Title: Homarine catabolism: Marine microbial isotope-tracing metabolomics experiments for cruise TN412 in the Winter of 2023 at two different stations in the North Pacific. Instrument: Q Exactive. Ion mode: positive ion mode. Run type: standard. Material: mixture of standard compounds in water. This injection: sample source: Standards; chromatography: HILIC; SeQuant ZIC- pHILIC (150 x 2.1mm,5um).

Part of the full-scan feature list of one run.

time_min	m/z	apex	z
0.04	81.071	2.6e5	-
0.04	107.086	2.2e5	-
0.04	109.102	2.1e5	-
0.04	153.055	1.7e5	-
0.04	121.029	1.5e5	-
0.04	127.112	1.4e5	-
0.04	97.102	9.6e4	-
0.04	170.027	7.8e4	-
0.04	186.022	5.6e4	-
0.04	173.153	3.3e4	-
0.06	139.112	3.1e5	-
0.06	121.101	3.0e5	-
0.06	149.023	2.6e5	-
0.06	297.082	1.9e5	-
0.06	105.070	1.6e5	-
0.06	137.133	1.0e5	-
0.06	151.112	8.8e4	-
0.06	213.278	7.2e4	-
0.06	167.107	6.9e4	-
0.06	159.026	6.5e4	-
0.06	214.905	6.5e4	-
0.07	136.022	2.3e5	-
0.07	142.996	1.4e5	-
0.07	71.086	9.1e4	-
0.09	112.051	2.9e5	-
0.09	81.045	2.7e5	-
0.09	76.040	2.4e5	-
0.09	100.040	2.2e5	-
0.09	210.058	1.8e5	-
0.09	391.284	1.7e5	-
0.09	215.164	1.0e5	-
0.09	171.138	6.5e4	-
0.09	169.122	5.5e4	-
0.09	213.923	3.8e4	-
0.10	228.069	2.8e5	-
0.10	102.055	2.0e5	-
0.10	68.050	1.9e5	-
0.10	116.071	1.0e5	-
0.10	195.088	9.8e4	-
0.10	138.969	7.2e4	-
